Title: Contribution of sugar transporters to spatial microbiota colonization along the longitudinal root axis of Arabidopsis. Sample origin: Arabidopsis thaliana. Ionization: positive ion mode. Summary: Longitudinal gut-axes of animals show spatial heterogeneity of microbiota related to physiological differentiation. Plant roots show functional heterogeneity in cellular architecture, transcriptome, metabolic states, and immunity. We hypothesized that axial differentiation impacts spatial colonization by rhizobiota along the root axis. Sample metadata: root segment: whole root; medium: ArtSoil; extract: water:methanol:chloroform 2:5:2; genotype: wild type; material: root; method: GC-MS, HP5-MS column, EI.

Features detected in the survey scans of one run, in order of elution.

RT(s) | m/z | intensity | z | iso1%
952 | 91.057 | 2.9e3 | - | -
952 | 211.071 | 2.7e3 | - | -
952 | 73.126 | 2.2e4 | - | -
952 | 257.116 | 1.8e4 | - | -
952 | 158.065 | 1.6e4 | - | -
952 | 186.076 | 1.5e4 | - | -
952 | 102.049 | 1.2e4 | - | -
952 | 132.062 | 1.1e4 | - | -
952 | 84.030 | 9.5e3 | 1 | 14
952 | 89.043 | 9.4e3 | - | -
952 | 171.062 | 9.2e3 | - | -
952 | 170.053 | 9.1e3 | - | -
952 | 115.053 | 7.7e3 | - | -
952 | 77.032 | 7.5e3 | - | -
952 | 188.093 | 7.1e3 | - | -
952 | 216.093 | 6.6e3 | - | -
952 | 215.098 | 5.4e3 | - | -
952 | 187.074 | 4.2e3 | - | -
952 | 145.054 | 4.0e3 | - | -
952 | 153.051 | 4.0e3 | - | -
952 | 126.035 | 3.9e3 | - | -
952 | 63.025 | 3.8e3 | - | -
952 | 201.082 | 3.0e3 | - | -
952 | 225.090 | 3.0e3 | - | -
952 | 133.042 | 6.4e3 | - | -
952 | 104.062 | 3.4e3 | - | -
953 | 437.217 | 1.6e4 | 1 | 43
953 | 383.164 | 5.4e3 | 1 | 35
953 | 233.058 | 3.4e3 | - | -
954 | 290.133 | 4.6e3 | - | -
955 | 118.048 | 3.0e3 | - | -
955 | 308.160 | 1.7e4 | - | -
955 | 439.216 | 3.8e3 | - | -
955 | 146.066 | 7.6e3 | - | -
955 | 220.110 | 5.0e3 | - | -
955 | 100.059 | 3.5e3 | - | -
956 | 257.110 | 6.5e3 | - | -
956 | 345.150 | 3.6e3 | - | -
956 | 243.125 | 9.0e3 | - | -
956 | 323.135 | 1.2e4 | - | -
956 | 338.147 | 7.1e3 | 1 | 30
956 | 324.135 | 5.7e3 | 1 | 26
956 | 127.028 | 3.3e3 | - | -
956 | 347.162 | 4.4e3 | - | -
956 | 130.065 | 3.5e3 | - | -
958 | 277.156 | 8.0e3 | - | -
958 | 248.079 | 4.5e3 | - | -
958 | 376.150 | 4.4e3 | - | -
958 | 158.028 | 2.9e3 | - | -
958 | 262.095 | 1.7e4 | 1 | 31
958 | 307.164 | 1.4e4 | - | -
958 | 261.089 | 9.5e3 | - | -
958 | 233.061 | 6.5e3 | - | -
958 | 466.203 | 5.8e3 | 1 | 43
958 | 207.078 | 1.2e4 | - | -
958 | 351.141 | 8.0e3 | 1 | 33
958 | 308.162 | 4.6e3 | - | -
958 | 334.141 | 4.5e3 | - | -
958 | 248.082 | 3.8e3 | - | -
958 | 158.073 | 3.0e3 | - | -
959 | 129.040 | 2.5e4 | - | -
959 | 306.157 | 9.0e3 | - | -
959 | 208.077 | 2.9e3 | - | -
959 | 161.054 | 2.7e3 | - | -
959 | 250.091 | 3.4e3 | - | -
959 | 453.193 | 3.4e3 | - | -
959 | 151.045 | 2.7e3 | - | -
959 | 117.041 | 2.5e4 | 1 | 10
959 | 331.168 | 2.0e4 | - | -
959 | 157.073 | 1.6e4 | - | -
959 | 133.018 | 1.5e4 | - | -
959 | 133.050 | 1.4e4 | - | -
959 | 221.092 | 1.1e4 | - | -
959 | 206.112 | 1.1e4 | - | -
959 | 249.088 | 1.0e4 | - | -
959 | 163.098 | 7.5e3 | - | -
959 | 345.151 | 6.7e3 | 1 | 34
959 | 291.135 | 6.2e3 | - | -
959 | 130.070 | 5.2e3 | - | -
959 | 287.105 | 4.6e3 | 1 | 26
959 | 230.119 | 4.3e3 | - | -
959 | 145.020 | 4.2e3 | - | -
959 | 69.033 | 4.2e3 | - | -
959 | 159.067 | 4.0e3 | - | -
959 | 150.057 | 4.0e3 | - | -
959 | 173.052 | 4.0e3 | - | -
959 | 317.153 | 3.6e3 | - | -
959 | 377.156 | 3.2e3 | - | -
959 | 113.045 | 3.0e3 | - | -
959 | 305.152 | 1.6e4 | - | -
959 | 229.115 | 1.1e4 | - | -
959 | 143.057 | 1.1e4 | 1 | 12
959 | 332.172 | 1.1e4 | - | -
959 | 231.100 | 9.4e3 | 1 | 27
959 | 203.098 | 8.7e3 | - | -
959 | 220.097 | 7.5e3 | - | -
959 | 245.119 | 7.4e3 | - | -
959 | 333.171 | 5.2e3 | - | -
959 | 81.036 | 3.6e3 | - | -
959 | 183.055 | 3.5e3 | 1 | 21
959 | 255.099 | 3.3e3 | - | -
959 | 215.099 | 3.1e3 | - | -
959 | 222.093 | 3.1e3 | - | -
959 | 153.076 | 3.1e3 | - | -
959 | 218.247 | 2.9e3 | - | -
959 | 72.041 | 2.8e3 | - | -
959 | 101.009 | 2.8e3 | - | -
959 | 134.042 | 2.7e3 | - | -
959 | 159.035 | 6.3e3 | - | -
959 | 241.115 | 4.1e3 | - | -
962 | 288.118 | 3.3e3 | - | -
966 | 245.112 | 6.1e3 | 1 | 28
967 | 157.072 | 8.0e3 | 1 | 18
967 | 190.088 | 6.7e3 | - | -
967 | 215.098 | 5.6e3 | - | -
967 | 130.075 | 5.6e3 | - | -
967 | 203.096 | 5.1e3 | - | -
967 | 345.160 | 4.2e3 | - | -
967 | 309.152 | 3.6e3 | - | -
967 | 69.032 | 3.2e3 | - | -
967 | 407.202 | 2.8e3 | - | -
967 | 131.039 | 2.3e4 | 1 | 16
967 | 129.041 | 1.8e4 | - | -
967 | 205.105 | 1.8e4 | - | -
967 | 321.158 | 1.6e4 | - | -
967 | 293.147 | 1.5e4 | 1 | 24
967 | 189.082 | 1.5e4 | - | -
967 | 343.168 | 1.4e4 | 1 | 36
967 | 143.057 | 1.3e4 | 1 | 16
967 | 419.203 | 1.3e4 | 1 | 39
967 | 243.130 | 1.3e4 | 1 | 26
967 | 441.176 | 1.2e4 | 1 | 40
967 | 612.319 | 8.2e3 | 1 | 59
967 | 177.081 | 7.8e3 | 1 | 19
967 | 206.104 | 7.2e3 | - | -
967 | 230.121 | 6.2e3 | - | -
967 | 317.150 | 5.8e3 | - | -
967 | 417.189 | 5.8e3 | 1 | 43
967 | 304.142 | 5.2e3 | - | -
967 | 117.039 | 4.4e3 | - | -
967 | 81.036 | 4.3e3 | - | -
967 | 345.156 | 4.2e3 | - | -
967 | 271.126 | 4.2e3 | 1 | 27
967 | 161.086 | 4.1e3 | - | -
967 | 382.179 | 3.9e3 | 1 | 40
967 | 151.046 | 3.6e3 | - | -
967 | 175.064 | 3.2e3 | - | -
967 | 231.112 | 3.0e3 | - | -
967 | 331.162 | 3.0e3 | - | -
967 | 392.183 | 2.9e3 | - | -
967 | 379.173 | 2.8e3 | 1 | 35
967 | 207.043 | 1.2e4 | - | -
967 | 456.201 | 9.8e3 | 1 | 44
967 | 150.057 | 5.2e3 | - | -
967 | 127.057 | 3.1e3 | - | -
967 | 72.041 | 2.7e3 | - | -
968 | 281.060 | 1.9e4 | 1 | 29
968 | 341.029 | 7.6e3 | 1 | 35
968 | 503.124 | 4.8e3 | 1 | 53
968 | 358.142 | 1.6e4 | 1 | 24
968 | 429.102 | 6.5e3 | 1 | 43
968 | 415.050 | 4.8e3 | 1 | 45
968 | 401.000 | 3.9e3 | - | -
968 | 267.010 | 2.9e3 | - | -
968 | 326.981 | 2.8e3 | - | -
972 | 252.124 | 5.7e3 | - | -
974 | 117.044 | 8.8e3 | - | -
974 | 129.044 | 3.6e3 | - | -
974 | 327.282 | 4.5e3 | 1 | 25
974 | 187.084 | 4.5e3 | - | -
974 | 217.100 | 4.0e3 | - | -
976 | 341.146 | 2.7e3 | 1 | 30
977 | 78.026 | 5.8e3 | - | -
977 | 244.129 | 3.2e3 | - | -
977 | 216.021 | 2.7e3 | - | -
977 | 217.113 | 2.5e4 | 1 | 24
977 | 169.074 | 1.6e4 | 1 | 16
977 | 243.130 | 1.3e4 | 1 | 22
977 | 271.127 | 1.3e4 | 1 | 22
977 | 191.098 | 7.3e3 | 1 | 19
977 | 129.041 | 6.4e3 | - | -
977 | 103.060 | 6.4e3 | 1 | 13
977 | 331.168 | 4.1e3 | 1 | 36
977 | 204.107 | 3.9e3 | - | -
977 | 231.099 | 2.9e3 | - | -
978 | 129.075 | 1.1e4 | - | -
978 | 117.042 | 6.0e3 | - | -
978 | 189.082 | 4.1e3 | - | -
978 | 229.115 | 3.7e3 | - | -
978 | 157.074 | 1.0e4 | 1 | 15
978 | 206.114 | 3.0e3 | - | -
979 | 205.114 | 1.2e4 | - | -
979 | 89.044 | 3.5e3 | - | -
979 | 327.319 | 9.5e3 | 1 | 28
981 | 357.126 | 3.9e3 | 1 | 28
981 | 290.135 | 1.6e4 | 1 | 26
981 | 305.151 | 5.5e3 | 1 | 35
981 | 392.187 | 4.3e3 | - | -
981 | 333.148 | 2.7e3 | - | -
982 | 202.075 | 7.8e3 | 1 | 20
